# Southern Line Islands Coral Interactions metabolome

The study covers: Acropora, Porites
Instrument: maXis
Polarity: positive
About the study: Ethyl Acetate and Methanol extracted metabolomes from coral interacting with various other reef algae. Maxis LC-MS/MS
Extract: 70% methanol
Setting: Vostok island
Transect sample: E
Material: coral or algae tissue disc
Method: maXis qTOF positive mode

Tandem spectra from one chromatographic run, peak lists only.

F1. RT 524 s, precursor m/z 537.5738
537.567 ... 999 / 535.555 ... 502 / 236.226 ... 385 / 197.194 ... 288 / 477.529 ... 288 / 476.557 ... 263 / 408.441 ... 253 / 534.536 ... 248 / 149.124 ... 244 / 144.156 ... 239

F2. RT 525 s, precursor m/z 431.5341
159.032 ... 999 / 371.460 ... 854 / 414.060 ... 854 / 295.248 ... 796 / 235.193 ... 767 / 319.244 ... 724 / 360.894 ... 724 / 149.087 ... 666 / 249.181 ... 666 / 169.126 ... 652

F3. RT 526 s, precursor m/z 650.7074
650.707 ... 999 / 590.663 ... 369 / 566.532 ... 335 / 568.661 ... 234 / 396.448 ... 217 / 317.295 ... 200 / 234.226 ... 196 / 438.476 ... 186 / 304.301 ... 176 / 447.530 ... 173

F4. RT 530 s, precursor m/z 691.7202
691.719 ... 999 / 689.793 ... 97 / 355.359 ... 82 / 607.714 ... 81 / 137.113 ... 77 / 227.048 ... 75 / 361.431 ... 75 / 185.202 ... 73 / 301.315 ... 73 / 139.165 ... 72

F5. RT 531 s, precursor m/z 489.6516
487.578 ... 999 / 489.650 ... 771 / 487.511 ... 319 / 250.282 ... 282 / 401.470 ... 266 / 377.445 ... 260 / 123.094 ... 255 / 417.411 ... 255 / 455.494 ... 250 / 328.407 ... 239

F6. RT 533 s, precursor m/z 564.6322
227.049 ... 999 / 564.630 ... 703 / 159.030 ... 624 / 504.580 ... 606 / 482.586 ... 319 / 212.258 ... 278 / 370.412 ... 268 / 322.017 ... 236 / 358.342 ... 236 / 255.301 ... 227

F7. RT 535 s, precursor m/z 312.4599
111.090 ... 999 / 167.113 ... 928 / 181.155 ... 928 / 310.303 ... 874 / 121.114 ... 767 / 221.150 ... 767 / 238.264 ... 767 / 123.103 ... 731 / 198.182 ... 714 / 221.109 ... 571

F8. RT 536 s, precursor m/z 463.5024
463.501 ... 999 / 351.327 ... 483 / 461.519 ... 150 / 423.516 ... 134 / 442.544 ... 123 / 399.479 ... 117 / 363.345 ... 115 / 407.426 ... 113 / 441.520 ... 113 / 405.325 ... 111

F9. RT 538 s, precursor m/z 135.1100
121.137 ... 999 / 107.123 ... 426 / 120.134 ... 389 / 106.117 ... 379 / 120.113 ... 379

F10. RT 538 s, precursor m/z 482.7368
482.739 ... 999 / 464.715 ... 151 / 450.444 ... 135 / 149.087 ... 121 / 157.103 ... 121 / 286.335 ... 121 / 444.524 ... 121 / 137.157 ... 119 / 179.151 ... 119 / 167.211 ... 116

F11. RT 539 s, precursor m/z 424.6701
424.671 ... 999 / 184.971 ... 178 / 123.166 ... 171 / 297.352 ... 148 / 331.360 ... 136 / 188.994 ... 117 / 159.078 ... 107 / 277.295 ... 102 / 231.269 ... 98 / 239.298 ... 92

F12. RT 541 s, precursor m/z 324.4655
191.233 ... 999 / 140.972 ... 833 / 97.103 ... 814 / 107.131 ... 759 / 151.112 ... 759 / 114.136 ... 703 / 239.197 ... 703 / 100.131 ... 647 / 159.181 ... 647 / 181.064 ... 647

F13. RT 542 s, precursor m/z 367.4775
165.084 ... 999 / 117.121 ... 978 / 301.018 ... 937 / 184.966 ... 916 / 351.349 ... 895 / 365.328 ... 895 / 155.173 ... 853 / 124.127 ... 833 / 273.149 ... 791 / 127.090 ... 770

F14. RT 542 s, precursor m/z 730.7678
730.764 ... 999 / 728.800 ... 267 / 728.687 ... 199 / 616.783 ... 176 / 293.264 ... 172 / 227.046 ... 166 / 336.336 ... 166 / 215.226 ... 163 / 671.733 ... 156 / 381.439 ... 153

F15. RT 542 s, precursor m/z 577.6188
375.441 ... 999 / 575.631 ... 908 / 421.460 ... 878 / 575.673 ... 757 / 235.226 ... 727 / 57.928 ... 712 / 165.114 ... 712 / 251.227 ... 681 / 545.613 ... 681 / 575.809 ... 681

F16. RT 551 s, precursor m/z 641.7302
477.522 ... 999 / 641.727 ... 660 / 280.273 ... 605 / 584.669 ... 478 / 586.662 ... 453 / 639.661 ... 394 / 478.529 ... 334 / 298.290 ... 326 / 278.258 ... 318 / 429.359 ... 313

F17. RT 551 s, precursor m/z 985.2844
477.525 ... 999 / 478.528 ... 284 / 482.737 ... 150 / 479.535 ... 100 / 480.537 ... 89 / 474.555 ... 55 / 514.758 ... 52 / 560.632 ... 52 / 483.729 ... 49 / 646.699 ... 45

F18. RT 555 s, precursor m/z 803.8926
413.444 ... 999 / 414.449 ... 455 / 438.690 ... 179 / 495.509 ... 71 / 439.694 ... 54 / 415.454 ... 52 / 391.446 ... 51 / 801.861 ... 45

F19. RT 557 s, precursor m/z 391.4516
149.089 ... 999 / 150.094 ... 118 / 389.426 ... 108 / 167.108 ... 69 / 279.280 ... 61

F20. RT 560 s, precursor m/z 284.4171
254.259 ... 999 / 109.145 ... 867 / 184.192 ... 848 / 258.251 ... 754 / 141.052 ... 735 / 98.137 ... 716 / 141.187 ... 716 / 197.175 ... 716 / 174.798 ... 698 / 159.068 ... 679

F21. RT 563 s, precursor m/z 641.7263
477.516 ... 999 / 641.724 ... 519 / 478.527 ... 412 / 572.639 ... 383 / 479.521 ... 335 / 573.643 ... 329 / 305.304 ... 316 / 639.758 ... 264 / 193.160 ... 255 / 301.272 ... 239

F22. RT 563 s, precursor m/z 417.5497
415.461 ... 999 / 119.136 ... 494 / 209.265 ... 484 / 376.456 ... 474 / 317.341 ... 463 / 150.181 ... 443 / 283.201 ... 443 / 315.305 ... 443 / 359.307 ... 443 / 415.389 ... 443

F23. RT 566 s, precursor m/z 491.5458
491.548 ... 999 / 379.375 ... 386 / 159.034 ... 216 / 489.536 ... 202 / 195.124 ... 173 / 477.689 ... 161 / 488.564 ... 158 / 203.191 ... 153 / 108.129 ... 150 / 277.248 ... 147

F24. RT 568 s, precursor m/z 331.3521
331.357 ... 999 / 203.200 ... 181 / 329.340 ... 177 / 109.148 ... 173 / 226.252 ... 173 / 196.182 ... 149 / 177.181 ... 145 / 161.162 ... 133 / 200.945 ... 133 / 156.962 ... 129

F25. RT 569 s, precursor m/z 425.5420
408.660 ... 999 / 109.150 ... 937 / 123.091 ... 737 / 110.149 ... 722 / 141.177 ... 707 / 189.215 ... 676 / 375.381 ... 676 / 121.118 ... 661 / 221.228 ... 661 / 233.253 ... 661

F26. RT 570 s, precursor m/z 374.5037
150.153 ... 999 / 132.139 ... 234 / 107.131 ... 193 / 372.443 ... 150 / 190.219 ... 128 / 201.251 ... 121 / 275.235 ... 117 / 133.146 ... 115 / 195.863 ... 115 / 151.158 ... 113

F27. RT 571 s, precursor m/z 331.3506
331.348 ... 999 / 273.277 ... 502 / 124.136 ... 280 / 151.134 ... 234 / 147.178 ... 223 / 238.990 ... 217 / 171.154 ... 211 / 285.197 ... 211 / 177.103 ... 200 / 119.140 ... 194

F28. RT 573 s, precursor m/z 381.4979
108.010 ... 999 / 343.289 ... 659 / 233.216 ... 626 / 113.075 ... 582 / 137.153 ... 494 / 161.126 ... 494 / 173.081 ... 483 / 379.385 ... 483 / 137.115 ... 472 / 321.264 ... 472

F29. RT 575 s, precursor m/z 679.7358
677.706 ... 999 / 239.191 ... 953 / 452.706 ... 643 / 677.781 ... 612 / 279.201 ... 596 / 257.202 ... 588 / 313.287 ... 534 / 227.042 ... 488 / 370.394 ... 457 / 240.190 ... 441

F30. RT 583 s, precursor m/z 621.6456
619.700 ... 999 / 578.511 ... 586 / 619.842 ... 586 / 203.158 ... 463 / 123.139 ... 430 / 205.240 ... 421 / 380.325 ... 405 / 174.205 ... 396 / 277.346 ... 388 / 165.215 ... 372

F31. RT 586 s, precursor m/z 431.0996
429.410 ... 999 / 375.374 ... 777 / 159.033 ... 691 / 175.148 ... 654 / 221.212 ... 580 / 110.079 ... 543 / 387.465 ... 543 / 429.503 ... 543 / 242.251 ... 530 / 251.243 ... 518

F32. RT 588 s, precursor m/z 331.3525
331.351 ... 999 / 329.337 ... 181 / 214.255 ... 177 / 149.156 ... 169 / 159.038 ... 169 / 311.261 ... 165 / 217.202 ... 161 / 181.093 ... 154 / 203.186 ... 154 / 263.230 ... 150

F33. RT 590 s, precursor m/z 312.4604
219.234 ... 999 / 256.068 ... 999 / 121.159 ... 964 / 200.185 ... 911 / 149.192 ... 806 / 209.198 ... 789 / 252.276 ... 789 / 238.253 ... 754 / 266.268 ... 736 / 268.951 ... 701

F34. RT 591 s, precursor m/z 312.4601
223.226 ... 999 / 212.233 ... 758 / 77.964 ... 612 / 107.130 ... 612 / 172.190 ... 612 / 175.154 ... 612 / 145.160 ... 596 / 243.307 ... 596 / 252.280 ... 596 / 124.166 ... 548

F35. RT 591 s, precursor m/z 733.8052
733.812 ... 999 / 466.740 ... 427 / 467.745 ... 214 / 731.849 ... 186 / 227.051 ... 155 / 674.769 ... 110 / 468.748 ... 94 / 519.587 ... 94 / 249.261 ... 92 / 117.142 ... 85

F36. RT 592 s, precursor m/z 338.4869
84.085 ... 999 / 233.081 ... 882 / 292.333 ... 866 / 109.150 ... 799 / 273.190 ... 716 / 123.167 ... 699 / 290.331 ... 699 / 306.306 ... 649 / 178.199 ... 616 / 184.193 ... 599

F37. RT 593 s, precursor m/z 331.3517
331.355 ... 999 / 329.386 ... 246 / 115.124 ... 240 / 135.162 ... 234 / 135.180 ... 234 / 255.244 ... 234 / 283.275 ... 223 / 91.093 ... 218 / 263.214 ... 218 / 208.214 ... 201

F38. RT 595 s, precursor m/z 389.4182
389.414 ... 999 / 387.398 ... 321 / 387.439 ... 162 / 120.129 ... 130 / 177.183 ... 127 / 122.147 ... 125 / 323.314 ... 121 / 189.057 ... 114 / 343.768 ... 112 / 170.886 ... 109

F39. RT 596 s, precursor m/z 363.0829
361.424 ... 999 / 361.387 ... 593 / 159.032 ... 391 / 177.163 ... 311 / 227.048 ... 230 / 361.310 ... 227 / 345.271 ... 209 / 91.013 ... 190 / 116.867 ... 176 / 221.212 ... 176

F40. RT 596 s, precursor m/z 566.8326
227.049 ... 999 / 520.806 ... 604 / 521.809 ... 537 / 159.031 ... 366 / 564.609 ... 258 / 563.624 ... 200 / 522.807 ... 198 / 548.818 ... 198 / 281.265 ... 184 / 338.353 ... 153

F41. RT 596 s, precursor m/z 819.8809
466.733 ... 999 / 467.740 ... 373 / 227.050 ... 269 / 476.474 ... 190 / 632.807 ... 146 / 470.565 ... 133 / 123.125 ... 130 / 529.567 ... 130 / 647.807 ... 130 / 816.924 ... 130

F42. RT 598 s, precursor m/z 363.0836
361.438 ... 999 / 361.400 ... 547 / 361.351 ... 487 / 159.038 ... 448 / 361.328 ... 379 / 227.056 ... 327 / 227.100 ... 245 / 255.799 ... 241 / 250.271 ... 211 / 155.174 ... 202

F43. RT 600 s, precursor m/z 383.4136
315.350 ... 999 / 317.349 ... 470 / 342.372 ... 465 / 259.264 ... 288 / 316.355 ... 234 / 345.376 ... 189 / 261.266 ... 177 / 231.217 ... 174 / 217.198 ... 173 / 318.356 ... 151

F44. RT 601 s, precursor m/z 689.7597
689.767 ... 999 / 227.052 ... 521 / 687.750 ... 460 / 686.762 ... 381 / 177.174 ... 337 / 621.719 ... 337 / 687.864 ... 311 / 159.032 ... 294 / 687.105 ... 285 / 389.437 ... 272

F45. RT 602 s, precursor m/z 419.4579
417.444 ... 999 / 286.207 ... 678 / 331.386 ... 616 / 112.104 ... 604 / 121.152 ... 592 / 307.323 ... 567 / 317.299 ... 555 / 147.047 ... 543 / 153.127 ... 543 / 375.423 ... 543

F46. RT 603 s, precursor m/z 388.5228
331.346 ... 999 / 183.142 ... 856 / 341.346 ... 688 / 179.073 ... 661 / 233.216 ... 571 / 325.367 ... 571 / 205.218 ... 558 / 290.290 ... 558 / 373.395 ... 558 / 182.144 ... 545

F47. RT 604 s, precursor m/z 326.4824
229.234 ... 999 / 122.120 ... 977 / 102.044 ... 956 / 183.191 ... 956 / 108.128 ... 912 / 148.185 ... 912 / 103.136 ... 890 / 95.126 ... 782 / 107.131 ... 782 / 173.207 ... 782

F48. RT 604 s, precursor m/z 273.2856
114.150 ... 999 / 202.173 ... 978 / 185.203 ... 958 / 133.163 ... 856 / 177.208 ... 856 / 97.101 ... 774 / 135.063 ... 754 / 157.154 ... 734 / 187.217 ... 714 / 107.131 ... 673

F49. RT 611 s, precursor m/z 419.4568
419.461 ... 999 / 417.471 ... 341 / 417.460 ... 251 / 195.188 ... 225 / 179.150 ... 192 / 167.142 ... 169 / 292.252 ... 165 / 233.178 ... 162 / 417.409 ... 162 / 175.186 ... 155

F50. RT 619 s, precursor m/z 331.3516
235.201 ... 999 / 130.045 ... 836 / 256.223 ... 836 / 91.088 ... 816 / 261.208 ... 816 / 329.344 ... 795 / 185.200 ... 754 / 258.843 ... 734 / 119.138 ... 714 / 315.295 ... 714

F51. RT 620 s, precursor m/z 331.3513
331.355 ... 999 / 123.133 ... 254 / 329.354 ... 204 / 200.211 ... 200 / 129.122 ... 191 / 185.199 ... 191 / 117.104 ... 186 / 232.236 ... 182 / 124.103 ... 173 / 106.132 ... 168

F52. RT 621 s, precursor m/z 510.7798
510.781 ... 999 / 508.767 ... 238 / 493.767 ... 106 / 492.767 ... 99 / 507.553 ... 94 / 508.805 ... 60 / 123.167 ... 56 / 507.782 ... 55 / 495.909 ... 52 / 332.141 ... 50

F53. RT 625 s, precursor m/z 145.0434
104.001 ... 999 / 132.018 ... 582 / 124.017 ... 460 / 134.021 ... 302 / 132.138 ... 280 / 106.000 ... 266 / 122.025 ... 244 / 106.107 ... 201 / 131.115 ... 187 / 135.023 ... 172

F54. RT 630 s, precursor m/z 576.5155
535.473 ... 999 / 537.472 ... 514 / 536.475 ... 332 / 538.477 ... 207 / 573.665 ... 165 / 573.730 ... 107 / 521.434 ... 100 / 574.732 ... 83 / 121.113 ... 75 / 463.505 ... 73

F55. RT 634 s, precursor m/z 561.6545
561.651 ... 999 / 449.480 ... 654 / 559.743 ... 285 / 450.483 ... 180 / 501.679 ... 164 / 558.742 ... 158 / 338.306 ... 122 / 559.596 ... 115 / 558.684 ... 105 / 499.694 ... 101

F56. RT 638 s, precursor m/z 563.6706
563.677 ... 999 / 227.051 ... 679 / 159.032 ... 291 / 561.575 ... 244 / 520.812 ... 127 / 561.622 ... 123 / 561.740 ... 96 / 452.507 ... 85 / 451.494 ... 80 / 460.393 ... 77

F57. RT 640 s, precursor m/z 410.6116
283.268 ... 999 / 123.149 ... 983 / 238.163 ... 852 / 250.310 ... 803 / 230.177 ... 786 / 247.249 ... 770 / 125.163 ... 737 / 180.188 ... 737 / 221.215 ... 737 / 137.163 ... 688

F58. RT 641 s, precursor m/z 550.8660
548.728 ... 999 / 494.788 ... 967 / 311.382 ... 951 / 235.209 ... 888 / 247.174 ... 856 / 275.273 ... 841 / 482.764 ... 841 / 496.650 ... 825 / 374.412 ... 777 / 495.533 ... 777

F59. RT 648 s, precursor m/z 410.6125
109.105 ... 999 / 156.195 ... 561 / 91.091 ... 469 / 181.150 ... 453 / 137.112 ... 407 / 308.285 ... 407 / 343.290 ... 400 / 237.203 ... 384 / 97.106 ... 377 / 408.378 ... 377

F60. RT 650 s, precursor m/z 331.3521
149.193 ... 999 / 207.185 ... 896 / 197.189 ... 827 / 137.112 ... 741 / 109.103 ... 723 / 329.358 ... 723 / 234.287 ... 689 / 157.109 ... 672 / 107.124 ... 655 / 121.146 ... 655

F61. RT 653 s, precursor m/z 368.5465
102.134 ... 999 / 109.149 ... 645 / 116.154 ... 615 / 123.129 ... 569 / 250.285 ... 553 / 93.107 ... 538 / 313.280 ... 538 / 147.176 ... 307 / 132.056 ... 230 / 170.178 ... 200

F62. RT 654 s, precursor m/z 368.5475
279.293 ... 999 / 301.302 ... 999 / 139.142 ... 965 / 135.059 ... 779 / 123.097 ... 728 / 277.294 ... 694 / 345.154 ... 677 / 127.167 ... 643 / 164.878 ... 626 / 233.217 ... 626

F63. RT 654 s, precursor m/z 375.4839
373.378 ... 999 / 359.405 ... 462 / 249.216 ... 416 / 309.294 ... 401 / 271.278 ... 386 / 373.342 ... 386 / 219.196 ... 348 / 323.387 ... 333 / 279.229 ... 318 / 135.170 ... 310

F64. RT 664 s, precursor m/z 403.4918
403.492 ... 999 / 135.059 ... 500 / 401.430 ... 470 / 293.267 ... 398 / 128.120 ... 384 / 362.400 ... 369 / 133.040 ... 355 / 195.037 ... 348 / 229.742 ... 348 / 303.319 ... 340

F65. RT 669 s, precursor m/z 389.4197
205.171 ... 999 / 189.088 ... 646 / 124.138 ... 623 / 137.112 ... 588 / 261.250 ... 576 / 371.367 ... 552 / 259.203 ... 541 / 312.315 ... 541 / 323.286 ... 541 / 329.399 ... 541

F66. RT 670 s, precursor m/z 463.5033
461.455 ... 999 / 461.499 ... 600 / 343.313 ... 419 / 461.537 ... 373 / 389.386 ... 353 / 337.300 ... 313 / 116.101 ... 298 / 351.280 ... 272 / 304.248 ... 267 / 189.130 ... 262

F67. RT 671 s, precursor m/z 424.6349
109.149 ... 999 / 288.758 ... 739 / 116.102 ... 624 / 155.137 ... 562 / 337.335 ... 541 / 237.286 ... 510 / 193.193 ... 500 / 255.218 ... 500 / 405.359 ... 489 / 227.035 ... 479

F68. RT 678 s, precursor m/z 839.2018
431.109 ... 999 / 227.052 ... 790 / 363.093 ... 561 / 567.143 ... 295 / 523.833 ... 292 / 522.837 ... 266 / 499.123 ... 232 / 432.126 ... 206 / 541.744 ... 180 / 295.072 ... 172

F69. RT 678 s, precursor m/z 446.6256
159.034 ... 999 / 389.415 ... 853 / 333.309 ... 774 / 387.379 ... 707 / 396.917 ... 662 / 444.529 ... 662 / 250.227 ... 617 / 378.455 ... 617 / 191.066 ... 606 / 201.252 ... 606

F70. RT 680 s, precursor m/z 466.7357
466.735 ... 999 / 464.503 ... 346 / 137.157 ... 216 / 463.510 ... 216 / 158.161 ... 166 / 181.163 ... 152 / 161.164 ... 149 / 215.176 ... 144 / 209.166 ... 138 / 102.135 ... 136

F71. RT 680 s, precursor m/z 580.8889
227.049 ... 999 / 492.763 ... 999 / 159.031 ... 652 / 235.228 ... 635 / 536.816 ... 618 / 244.046 ... 593 / 578.885 ... 593 / 243.033 ... 576 / 510.779 ... 508 / 522.813 ... 508

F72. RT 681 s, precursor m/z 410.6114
179.180 ... 999 / 239.262 ... 765 / 139.126 ... 734 / 124.131 ... 702 / 336.367 ... 687 / 105.115 ... 671 / 163.175 ... 671 / 275.166 ... 671 / 126.142 ... 656 / 195.221 ... 640

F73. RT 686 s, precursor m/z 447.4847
445.464 ... 999 / 279.274 ... 719 / 335.319 ... 711 / 445.502 ... 711 / 123.087 ... 668 / 445.438 ... 635 / 179.061 ... 550 / 333.307 ... 500 / 319.239 ... 465 / 106.996 ... 457

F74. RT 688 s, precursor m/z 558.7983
558.798 ... 999 / 227.047 ... 335 / 237.215 ... 189 / 217.014 ... 170 / 219.189 ... 151 / 193.880 ... 134 / 279.306 ... 132 / 193.212 ... 130 / 525.564 ... 130 / 441.405 ... 125

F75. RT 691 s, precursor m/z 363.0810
361.441 ... 999 / 361.409 ... 640 / 159.039 ... 603 / 227.058 ... 423 / 303.330 ... 179 / 361.335 ... 171 / 305.317 ... 142 / 360.369 ... 111 / 279.323 ... 104 / 301.283 ... 95

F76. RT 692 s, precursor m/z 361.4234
159.038 ... 999 / 215.246 ... 386 / 301.319 ... 378 / 160.047 ... 363 / 261.281 ... 356 / 305.353 ... 348 / 359.304 ... 341 / 193.173 ... 325 / 246.296 ... 325 / 100.981 ... 310

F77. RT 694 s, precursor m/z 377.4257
123.140 ... 999 / 175.120 ... 571 / 193.178 ... 571 / 142.070 ... 560 / 221.223 ... 560 / 116.111 ... 516 / 121.122 ... 505 / 261.270 ... 505 / 359.432 ... 505 / 229.268 ... 494

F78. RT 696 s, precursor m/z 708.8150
663.763 ... 999 / 607.678 ... 984 / 608.678 ... 690 / 551.584 ... 581 / 664.768 ... 525 / 227.059 ... 365 / 552.588 ... 310 / 609.679 ... 291 / 705.768 ... 287 / 295.069 ... 239

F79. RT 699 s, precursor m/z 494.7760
159.036 ... 999 / 227.054 ... 556 / 414.323 ... 419 / 136.175 ... 403 / 351.345 ... 403 / 373.334 ... 387 / 478.558 ... 387 / 478.754 ... 387 / 437.423 ... 378 / 349.389 ... 362

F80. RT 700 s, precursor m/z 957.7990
227.053 ... 999 / 293.303 ... 453 / 293.263 ... 337 / 295.283 ... 331 / 685.747 ... 257 / 686.757 ... 191 / 295.318 ... 187 / 159.034 ... 158 / 291.287 ... 157 / 522.832 ... 111

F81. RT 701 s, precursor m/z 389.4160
387.409 ... 999 / 329.337 ... 877 / 287.254 ... 850 / 223.213 ... 796 / 293.297 ... 675 / 279.287 ... 662 / 169.017 ... 648 / 287.223 ... 648 / 132.156 ... 635 / 278.274 ... 621

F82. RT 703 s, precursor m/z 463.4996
461.567 ... 999 / 461.534 ... 875 / 461.492 ... 725 / 308.302 ... 689 / 347.348 ... 672 / 307.264 ... 654 / 337.317 ... 495 / 403.465 ... 460 / 417.490 ... 451 / 188.156 ... 442

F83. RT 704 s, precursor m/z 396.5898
161.132 ... 999 / 213.232 ... 999 / 236.161 ... 978 / 245.168 ... 978 / 98.136 ... 935 / 239.171 ... 935 / 121.146 ... 914 / 223.158 ... 914 / 195.191 ... 893 / 130.175 ... 871

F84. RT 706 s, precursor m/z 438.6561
438.660 ... 999 / 436.504 ... 174 / 109.149 ... 136 / 251.235 ... 136 / 121.121 ... 130 / 301.331 ... 123 / 227.154 ... 112 / 249.230 ... 110 / 334.323 ... 108 / 213.118 ... 106

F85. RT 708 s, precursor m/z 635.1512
227.045 ... 999 / 632.753 ... 160 / 159.029 ... 124 / 228.051 ... 106 / 363.075 ... 76 / 494.777 ... 74 / 295.140 ... 72 / 295.062 ... 67 / 109.148 ... 62 / 519.588 ... 60

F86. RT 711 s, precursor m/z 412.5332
295.245 ... 999 / 221.221 ... 930 / 273.284 ... 913 / 282.167 ... 844 / 95.128 ... 775 / 194.179 ... 775 / 277.313 ... 775 / 121.058 ... 758 / 206.211 ... 758 / 121.157 ... 723

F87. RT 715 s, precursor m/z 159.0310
146.141 ... 999 / 144.140 ... 989 / 117.104 ... 453 / 130.114 ... 453 / 145.103 ... 381 / 145.125 ... 134 / 147.153 ... 124

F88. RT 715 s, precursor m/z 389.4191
153.136 ... 999 / 179.048 ... 931 / 191.134 ... 864 / 263.225 ... 847 / 289.213 ... 847 / 333.397 ... 847 / 161.117 ... 830 / 327.326 ... 830 / 134.147 ... 813 / 387.429 ... 813

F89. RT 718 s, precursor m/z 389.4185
387.386 ... 999 / 205.198 ... 336 / 331.386 ... 331 / 175.183 ... 242 / 181.187 ... 224 / 185.047 ... 224 / 107.123 ... 206 / 323.316 ... 206 / 105.997 ... 201 / 191.140 ... 201

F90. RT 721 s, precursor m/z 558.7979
227.035 ... 999 / 159.026 ... 674 / 261.246 ... 528 / 291.268 ... 452 / 233.206 ... 426 / 217.002 ... 407 / 221.206 ... 401 / 143.122 ... 337 / 188.078 ... 331 / 317.289 ... 331

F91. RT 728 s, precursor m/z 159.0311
157.148 ... 999 / 145.128 ... 478 / 143.123 ... 445 / 132.132 ... 434 / 131.107 ... 402 / 146.133 ... 391 / 149.126 ... 282 / 106.076 ... 261

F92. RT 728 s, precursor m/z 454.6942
437.652 ... 999 / 436.650 ... 887 / 393.340 ... 760 / 283.250 ... 746 / 179.168 ... 703 / 339.311 ... 689 / 125.139 ... 661 / 385.321 ... 661 / 123.160 ... 633 / 241.939 ... 633

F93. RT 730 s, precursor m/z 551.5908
492.738 ... 999 / 549.558 ... 594 / 464.702 ... 576 / 549.510 ... 533 / 534.769 ... 394 / 493.743 ... 369 / 361.288 ... 351 / 151.199 ... 345 / 380.398 ... 345 / 507.762 ... 345

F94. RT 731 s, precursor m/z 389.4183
387.355 ... 999 / 245.247 ... 530 / 185.059 ... 500 / 277.244 ... 500 / 232.188 ... 490 / 255.251 ... 490 / 151.126 ... 460 / 233.211 ... 460 / 387.440 ... 460 / 103.999 ... 450

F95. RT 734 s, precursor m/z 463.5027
461.493 ... 999 / 461.531 ... 639 / 250.288 ... 525 / 461.450 ... 481 / 461.403 ... 417 / 261.216 ... 373 / 249.206 ... 360 / 363.411 ... 335 / 337.328 ... 322 / 211.199 ... 316

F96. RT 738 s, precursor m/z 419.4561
417.456 ... 999 / 417.415 ... 813 / 359.391 ... 585 / 137.149 ... 578 / 401.459 ... 421 / 126.112 ... 385 / 161.118 ... 378 / 315.344 ... 378 / 359.337 ... 371 / 403.238 ... 364

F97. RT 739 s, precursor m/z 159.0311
146.147 ... 999 / 145.131 ... 754 / 120.130 ... 322 / 119.118 ... 288 / 143.132 ... 288 / 142.122 ... 212

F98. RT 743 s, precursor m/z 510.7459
508.806 ... 999 / 464.723 ... 331 / 508.554 ... 320 / 465.726 ... 147 / 492.725 ... 136 / 507.563 ... 134 / 319.343 ... 118 / 110.040 ... 113 / 227.050 ... 113 / 453.432 ... 113

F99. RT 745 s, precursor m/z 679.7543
607.679 ... 999 / 677.770 ... 862 / 227.056 ... 671 / 663.763 ... 580 / 663.806 ... 580 / 135.060 ... 511 / 327.206 ... 457 / 363.096 ... 419 / 636.540 ... 412 / 648.711 ... 412

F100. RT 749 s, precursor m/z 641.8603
641.856 ... 999 / 227.044 ... 397 / 639.752 ... 339 / 639.682 ... 329 / 232.993 ... 250 / 639.878 ... 226 / 638.812 ... 219 / 409.467 ... 185 / 265.253 ... 178 / 191.149 ... 175
